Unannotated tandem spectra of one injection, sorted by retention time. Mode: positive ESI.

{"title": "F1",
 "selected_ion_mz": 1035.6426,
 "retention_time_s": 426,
 "ions": [[133.0836,5],[177.1139,5],[691.3126,35],[692.3159,19],[693.3133,15],[694.3211,3],[710.3217,3],[1031.6924,13],[1032.6951,8],[1035.6426,100]]}

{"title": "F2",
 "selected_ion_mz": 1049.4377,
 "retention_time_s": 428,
 "ions": [[365.1317,2],[707.2906,100],[708.2934,45],[709.2950,12],[710.3006,3],[725.3030,12],[726.3076,7],[727.3054,3]]}

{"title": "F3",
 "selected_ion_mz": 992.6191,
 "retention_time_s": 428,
 "ions": [[291.2310,5],[663.3725,5],[691.3118,13],[692.3158,20],[693.3194,8],[694.3091,4],[709.3257,5],[710.3194,6],[988.6719,10],[992.6198,100]]}

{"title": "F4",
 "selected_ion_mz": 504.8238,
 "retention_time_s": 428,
 "ions": [[105.0350,33],[133.0856,100],[147.0768,33],[163.0744,50],[177.1113,44],[247.2015,51],[291.2306,53],[407.2013,54],[487.1652,59],[502.3448,38]]}

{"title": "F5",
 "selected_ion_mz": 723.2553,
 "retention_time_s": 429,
 "ions": [[184.0698,4],[291.2320,3],[381.1082,100],[382.1113,23],[383.1093,11]]}

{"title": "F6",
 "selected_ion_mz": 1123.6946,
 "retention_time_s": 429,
 "ions": [[133.0878,5],[365.1393,8],[366.1423,5],[485.0696,5],[783.2995,4],[784.3361,4],[1119.7476,13],[1120.7421,20],[1121.7579,5],[1123.6969,100]]}

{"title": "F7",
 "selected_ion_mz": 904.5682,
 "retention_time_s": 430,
 "ions": [[115.0726,3],[133.0828,3],[163.0741,4],[177.1135,5],[365.1316,5],[563.3533,3],[632.2759,4],[662.7783,4],[901.5766,4],[904.5661,100]]}

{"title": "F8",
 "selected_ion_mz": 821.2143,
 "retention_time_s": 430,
 "ions": [[89.0597,6],[163.0742,6],[365.1349,11],[375.0386,6],[479.0673,41],[480.0730,10],[497.0787,100],[498.0770,25],[499.0807,8],[817.5190,5]]}

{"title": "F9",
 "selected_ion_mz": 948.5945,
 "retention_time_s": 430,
 "ions": [[365.1387,7],[366.1362,5],[409.3444,9],[585.2421,6],[607.4492,6],[651.3132,5],[676.2858,5],[679.3508,9],[945.6465,12],[948.5977,100]]}

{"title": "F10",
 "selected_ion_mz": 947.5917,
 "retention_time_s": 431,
 "ions": [[133.0832,4],[177.1154,4],[365.1361,9],[651.3214,4],[675.2944,5],[705.8000,6],[735.3052,4],[943.6422,8],[944.6289,4],[947.5923,100]]}

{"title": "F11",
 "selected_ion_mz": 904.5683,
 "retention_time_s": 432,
 "ions": [[117.0892,8],[133.0879,5],[175.1331,6],[365.1333,10],[563.3397,6],[632.7684,7],[697.2866,5],[900.5989,8],[902.3504,5],[904.5662,100]]}

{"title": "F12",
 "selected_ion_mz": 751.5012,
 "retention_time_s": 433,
 "ions": [[133.0846,46],[177.1134,36],[291.2312,27],[365.1346,27],[409.1602,66],[411.1268,91],[412.1301,24],[749.4449,21],[749.4929,49],[751.5111,100]]}

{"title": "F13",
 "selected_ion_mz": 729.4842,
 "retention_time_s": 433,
 "ions": [[131.0693,3],[133.0872,8],[177.1109,8],[261.2191,4],[305.2465,8],[365.1326,10],[383.1093,5],[384.1156,4],[721.4767,3],[727.4570,100]]}

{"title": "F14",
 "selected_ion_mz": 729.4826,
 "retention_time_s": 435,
 "ions": [[133.0856,5],[177.1116,3],[365.1344,4],[383.1112,2],[727.4592,100]]}

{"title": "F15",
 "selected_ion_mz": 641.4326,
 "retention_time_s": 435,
 "ions": [[133.0849,24],[175.0951,8],[177.1134,16],[209.1176,7],[261.2130,6],[305.2460,13],[343.2175,17],[365.1349,40],[639.2914,7],[639.4047,100]]}

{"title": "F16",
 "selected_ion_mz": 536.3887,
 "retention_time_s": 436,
 "ions": [[105.0355,22],[133.0844,100],[163.0744,73],[177.1115,58],[221.1355,34],[301.1039,29],[362.1263,77],[363.1296,33],[503.1310,84],[504.1415,38]]}

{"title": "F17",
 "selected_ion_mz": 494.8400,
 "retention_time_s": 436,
 "ions": [[89.0584,42],[105.0366,23],[133.0852,100],[177.1117,73],[221.1393,31],[241.2169,34],[309.1851,25],[333.1790,23],[348.1184,29],[493.2275,32]]}

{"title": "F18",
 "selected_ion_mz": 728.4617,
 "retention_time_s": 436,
 "ions": [[89.0584,4],[133.0849,8],[177.1137,6],[305.2439,6],[365.1344,20],[366.1350,19],[367.1425,9],[383.1065,5],[725.3367,5],[728.4615,100]]}

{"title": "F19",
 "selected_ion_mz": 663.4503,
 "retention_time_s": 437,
 "ions": [[89.0607,3],[133.0855,11],[177.1105,10],[221.1388,5],[291.2337,3],[305.2425,5],[365.1336,100],[366.1380,26],[645.3615,7],[661.4452,11]]}

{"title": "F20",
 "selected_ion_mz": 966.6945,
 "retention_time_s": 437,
 "ions": [[133.0853,25],[175.1324,14],[177.1105,24],[227.2336,11],[233.1744,10],[271.2602,12],[349.2628,10],[949.6599,19],[964.7081,11],[966.6909,100]]}

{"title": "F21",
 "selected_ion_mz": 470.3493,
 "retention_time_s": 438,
 "ions": [[89.0634,17],[133.0856,100],[163.0776,18],[177.1100,39],[187.1136,17],[221.1366,23],[239.1483,20],[283.1750,19],[365.1364,17],[412.1277,17]]}

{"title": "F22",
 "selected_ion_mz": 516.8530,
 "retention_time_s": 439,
 "ions": [[89.0601,40],[105.0334,15],[133.0850,100],[161.1104,15],[177.1114,73],[221.1383,48],[283.1744,16],[289.1598,25],[309.1885,15],[515.3092,15]]}

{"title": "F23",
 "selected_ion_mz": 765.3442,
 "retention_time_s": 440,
 "ions": [[365.1342,100],[366.1371,20],[367.1373,3],[423.1972,38],[424.2008,8]]}

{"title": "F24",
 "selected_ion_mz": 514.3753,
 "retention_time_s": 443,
 "ions": [[89.0609,21],[124.0819,14],[133.0853,100],[175.0959,13],[177.1111,98],[183.2075,18],[221.1369,36],[265.1681,17],[283.1740,18],[315.2878,21]]}

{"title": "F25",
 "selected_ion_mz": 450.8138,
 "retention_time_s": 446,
 "ions": [[89.0607,30],[133.0852,100],[177.1109,42],[188.0991,13],[221.1351,23],[289.1605,16],[333.1888,20],[375.1913,17],[433.1894,12],[437.2361,13]]}

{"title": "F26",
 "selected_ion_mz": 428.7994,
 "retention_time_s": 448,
 "ions": [[133.0867,94],[175.0693,30],[177.1115,100],[221.1337,41],[239.1477,34],[289.1587,46],[331.1737,36],[333.1858,77],[393.3483,35],[419.2356,26]]}

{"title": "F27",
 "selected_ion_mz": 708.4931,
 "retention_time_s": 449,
 "ions": [[365.1345,44],[366.1369,8],[566.5484,1],[708.4921,100]]}

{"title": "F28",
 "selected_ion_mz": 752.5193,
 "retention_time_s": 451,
 "ions": [[133.0850,1],[752.5203,100]]}

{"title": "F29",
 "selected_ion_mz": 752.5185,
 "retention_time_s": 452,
 "ions": [[748.5651,1],[752.5177,100]]}

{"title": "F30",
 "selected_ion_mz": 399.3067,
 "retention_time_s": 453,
 "ions": [[123.0077,23],[141.0179,14],[141.0479,2],[151.0026,12],[169.0121,13],[187.0200,4],[191.0754,2],[371.2068,2],[397.2859,8],[399.3060,100]]}

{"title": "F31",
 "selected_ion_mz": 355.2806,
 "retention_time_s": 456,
 "ions": [[109.0629,4],[136.9968,4],[161.0699,4],[175.0800,5],[191.0772,7],[215.0587,4],[275.2195,5],[283.2004,4],[339.2186,12],[355.2789,100]]}

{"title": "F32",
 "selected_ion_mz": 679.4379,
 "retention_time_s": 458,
 "ions": [[184.0715,4],[337.1031,55],[338.1089,9],[365.1336,99],[366.1364,28],[367.1398,6],[619.4379,3],[635.4022,4],[677.4450,22],[679.4388,100]]}

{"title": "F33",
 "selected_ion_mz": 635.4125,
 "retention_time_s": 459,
 "ions": [[125.0952,2],[184.0705,3],[325.1947,2],[337.1001,9],[338.1061,2],[365.1354,3],[591.3729,2],[632.4198,4],[633.4197,24],[635.4105,100]]}

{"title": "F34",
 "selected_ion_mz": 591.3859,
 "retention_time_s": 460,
 "ions": [[125.0632,1],[149.0631,2],[173.1335,1],[271.1994,2],[383.3622,2],[412.3493,1],[547.3441,5],[573.4042,2],[589.3915,23],[591.3846,100]]}

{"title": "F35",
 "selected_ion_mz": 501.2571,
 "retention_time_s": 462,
 "ions": [[215.0435,22],[343.1258,7],[345.1412,7],[371.1211,15],[389.1331,6],[399.1880,14],[401.2047,11],[427.1852,10],[445.1931,34],[501.2542,100]]}

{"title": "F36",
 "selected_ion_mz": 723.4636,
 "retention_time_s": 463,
 "ions": [[119.0849,3],[245.1426,3],[261.1073,2],[355.2874,2],[365.1313,3],[416.9413,2],[663.4608,3],[664.4672,4],[721.4962,22],[723.4639,100]]}

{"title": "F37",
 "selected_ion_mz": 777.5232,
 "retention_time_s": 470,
 "ions": [[355.2801,85],[356.2834,16],[389.1693,3],[424.2536,2],[445.2303,100],[446.2334,21],[447.2365,3]]}

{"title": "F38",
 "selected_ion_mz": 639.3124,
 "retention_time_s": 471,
 "ions": [[217.1042,3],[269.1345,3],[325.1980,100],[326.2027,16],[327.1984,3],[337.1036,84],[338.1090,17],[339.1072,3],[636.4201,5],[637.4026,3]]}

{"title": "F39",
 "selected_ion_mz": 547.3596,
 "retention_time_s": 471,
 "ions": [[133.0887,5],[261.1152,6],[320.1347,4],[399.2851,4],[487.3558,6],[503.3170,8],[544.3956,5],[545.3677,81],[545.3967,77],[547.3590,100]]}

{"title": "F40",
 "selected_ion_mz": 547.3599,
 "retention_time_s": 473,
 "ions": [[165.0896,5],[214.1206,5],[261.1060,9],[311.2541,5],[337.1023,16],[356.2175,6],[503.3333,10],[530.3734,5],[545.3928,100],[547.3566,54]]}

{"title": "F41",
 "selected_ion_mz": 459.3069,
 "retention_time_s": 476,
 "ions": [[105.0335,6],[107.0870,7],[135.1155,5],[203.1101,8],[225.0772,8],[345.2227,6],[357.2531,6],[399.3065,7],[457.3156,68],[457.3456,100]]}

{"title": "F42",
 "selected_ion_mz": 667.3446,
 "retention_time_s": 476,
 "ions": [[105.0367,6],[133.0866,8],[325.1958,74],[326.1989,19],[355.2784,41],[365.1328,100],[366.1366,25],[663.4643,8],[664.4600,34],[665.4670,8]]}

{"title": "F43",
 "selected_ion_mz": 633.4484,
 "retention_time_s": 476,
 "ions": [[149.0583,3],[261.1062,3],[291.2239,2],[325.1957,4],[337.1037,11],[338.1053,6],[410.1241,3],[630.2354,6],[631.2526,4],[633.4491,100]]}

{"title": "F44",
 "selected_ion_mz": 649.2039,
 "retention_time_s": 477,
 "ions": [[149.0605,14],[184.0743,6],[337.1031,100],[338.1072,14],[355.2816,6],[365.1333,11],[527.1657,17],[528.1685,6],[647.4205,16],[649.2047,64]]}

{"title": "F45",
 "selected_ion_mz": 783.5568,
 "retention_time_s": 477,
 "ions": [[184.0720,8],[355.2802,100],[356.2826,18],[357.2820,3],[451.2646,34],[452.2698,8]]}

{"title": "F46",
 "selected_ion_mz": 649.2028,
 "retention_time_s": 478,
 "ions": [[105.0323,3],[149.0605,18],[150.0617,3],[163.0728,2],[337.1034,36],[338.1080,6],[365.1385,3],[527.1646,5],[647.4142,5],[649.2030,100]]}

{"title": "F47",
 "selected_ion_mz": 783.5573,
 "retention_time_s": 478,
 "ions": [[184.0719,6],[355.2800,100],[356.2830,21],[357.2859,2],[451.2641,30],[452.2711,5]]}

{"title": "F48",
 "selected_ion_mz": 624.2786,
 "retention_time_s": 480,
 "ions": [[105.0334,23],[149.0608,13],[163.0736,91],[164.0775,13],[311.2549,17],[325.1976,49],[337.1032,100],[338.1058,20],[621.4436,7],[622.0314,6]]}

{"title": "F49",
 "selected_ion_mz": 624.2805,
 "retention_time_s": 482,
 "ions": [[105.0337,15],[149.0584,6],[163.0743,100],[164.0783,9],[311.2547,11],[325.1971,20],[337.1031,36],[338.1043,10],[411.3642,4],[429.3747,4]]}

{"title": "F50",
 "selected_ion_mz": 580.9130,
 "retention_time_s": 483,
 "ions": [[117.0900,30],[133.0847,44],[175.1309,29],[177.1104,21],[233.1744,40],[371.2275,31],[397.3424,100],[398.3459,79],[567.4435,78],[579.3607,26]]}

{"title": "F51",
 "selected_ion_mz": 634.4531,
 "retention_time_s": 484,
 "ions": [[261.1064,9],[262.1108,12],[263.1152,9],[325.1922,11],[337.1019,15],[631.2430,36],[631.4210,26],[632.2406,18],[632.4186,24],[634.4565,100]]}

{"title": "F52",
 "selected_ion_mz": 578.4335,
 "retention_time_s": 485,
 "ions": [[175.1330,11],[233.1728,17],[261.1076,26],[337.1028,51],[338.1046,26],[365.1293,19],[397.3463,100],[398.3464,40],[575.4119,52],[576.4186,35]]}

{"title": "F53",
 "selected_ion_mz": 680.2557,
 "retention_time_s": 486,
 "ions": [[337.1035,46],[338.1067,8],[365.1349,100],[366.1377,27],[367.1391,4],[395.3673,3],[615.4250,3],[631.3848,3],[677.4788,20],[678.4818,11]]}

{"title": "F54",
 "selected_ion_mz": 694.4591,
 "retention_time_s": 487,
 "ions": [[124.9988,8],[184.0725,100],[185.0758,14],[355.2787,37],[356.2868,6],[407.1827,9],[550.4893,6],[691.4493,6],[691.4889,9],[694.4614,15]]}

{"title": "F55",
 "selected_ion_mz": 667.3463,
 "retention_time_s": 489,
 "ions": [[184.0689,11],[301.1004,10],[325.1982,84],[326.2000,11],[337.1022,25],[355.2804,46],[365.1349,100],[366.1371,21],[609.3140,9],[665.4104,14]]}

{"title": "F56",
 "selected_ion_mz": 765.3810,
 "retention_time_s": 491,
 "ions": [[184.0737,3],[337.1031,27],[338.1063,4],[451.2649,100],[452.2669,26],[453.2702,4]]}

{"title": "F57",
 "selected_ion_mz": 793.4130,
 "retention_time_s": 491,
 "ions": [[337.1013,3],[365.1337,66],[366.1397,12],[369.2933,7],[451.2645,100],[452.2690,18],[453.2689,6],[479.2532,3],[735.3542,2],[775.5381,2]]}

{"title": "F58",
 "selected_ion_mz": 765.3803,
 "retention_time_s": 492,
 "ions": [[133.0858,3],[184.0708,2],[337.1023,33],[338.1040,6],[451.2651,100],[452.2680,22],[453.2674,5],[763.4869,2]]}

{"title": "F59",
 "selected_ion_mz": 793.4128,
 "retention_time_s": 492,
 "ions": [[365.1365,91],[366.1392,15],[367.1468,4],[369.2950,19],[451.2648,100],[452.2722,30],[477.2500,4],[479.2568,4],[775.5594,6],[791.4613,6]]}

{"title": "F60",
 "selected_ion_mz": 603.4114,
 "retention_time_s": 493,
 "ions": [[133.0901,27],[213.0469,16],[221.1359,14],[261.1132,33],[291.1945,18],[365.1354,100],[521.2278,16],[597.3914,19],[601.3947,18],[603.4072,49]]}

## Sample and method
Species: Homo sapiens
Mass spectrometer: maXis
Study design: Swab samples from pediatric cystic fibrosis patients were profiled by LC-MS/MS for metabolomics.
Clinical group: pediatric cystic fibrosis
Method: maXis LC-MS/MS
Study: Pediatric CF samples
Keywords: Cystic fibrosis, pediatric
Accession: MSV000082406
